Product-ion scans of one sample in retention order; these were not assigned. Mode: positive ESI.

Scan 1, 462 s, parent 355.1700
mz,intensity
75.0262,13
77.0055,13
79.0211,11
95.0159,13
159.0119,13
169.0323,11
172.9904,36
176.9848,50
187.0060,50
191.0009,100
201.0216,30
205.0166,48
215.0367,10
311.1304,16
312.1343,11
313.1460,48
314.1500,34
331.2988,13

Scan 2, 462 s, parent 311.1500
mz,intensity
131.0000,27
140.9843,9
142.9999,20
145.0157,10
153.0207,10
157.0157,17
167.0360,10
170.9951,19
174.9898,51
181.0521,15
185.0105,45
189.0054,100
195.0676,11
199.0261,23
203.0210,43
217.0368,10
293.2257,11
309.1344,9

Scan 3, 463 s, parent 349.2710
mz,intensity
55.9349,2
115.9819,2
243.0656,2
305.1187,3
306.1375,3
307.1350,28
308.1542,20
309.1502,68
325.1439,2
326.1638,13
327.1610,58
349.2713,100

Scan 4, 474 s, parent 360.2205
mz,intensity
56.9652,4
319.1939,100
320.1975,10
337.2044,68
338.2074,6
360.2214,3

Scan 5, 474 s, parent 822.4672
mz,intensity
62.9821,8
88.9973,28
162.9069,10
325.2117,3
327.2265,100
328.2299,11
427.1478,2
430.1758,13
444.1534,5
459.1810,3
822.4672,4

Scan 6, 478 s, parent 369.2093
mz,intensity
208.0545,6
229.0102,6
262.2579,6
334.2674,6
369.2096,100

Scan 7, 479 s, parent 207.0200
mz,intensity
84.9599,3
115.9640,100
116.9722,5
133.9745,25
138.9799,2
156.9904,3
165.1133,3
165.9910,7
184.0013,13

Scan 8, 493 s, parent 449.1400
mz,intensity
90.9765,100
98.9839,14
155.0103,15
183.0412,28
214.0262,3
281.9801,2
301.2108,11
421.8456,3

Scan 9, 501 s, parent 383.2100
mz,intensity
132.9955,17
144.9954,8
155.0163,13
172.9905,19
176.9853,52
183.0476,14
187.0060,66
188.0091,16
191.0006,100
192.0024,17
197.0625,18
201.0217,32
205.0160,40
215.0373,15
339.1617,8
340.1653,15
341.1786,45
342.1824,17

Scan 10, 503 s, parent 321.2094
mz,intensity
57.0699,7
69.0700,6
83.0848,7
134.0218,7
139.0779,7
321.2083,100

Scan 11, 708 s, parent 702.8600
mz,intensity
90.9765,50
158.9639,53
226.9513,100
294.9386,6
362.9261,11

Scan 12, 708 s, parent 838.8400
mz,intensity
87.0053,2
87.8830,2
90.9766,33
153.8122,3
158.9638,48
184.0735,4
224.9821,2
226.9514,100
310.9785,3
362.9241,16
374.4522,2
383.0368,3
770.1849,3

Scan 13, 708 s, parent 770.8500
mz,intensity
90.9764,61
129.0432,5
158.9638,83
195.0014,4
226.9513,100
294.9378,6
362.9269,20
372.4194,4
639.4175,7
719.6063,4

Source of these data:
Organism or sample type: Mus musculus
Acquired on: Q Exactive
Preparation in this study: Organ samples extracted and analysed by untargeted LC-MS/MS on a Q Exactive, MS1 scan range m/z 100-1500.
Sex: female
Data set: ABX 3D Mouse Plates 22-28
Repository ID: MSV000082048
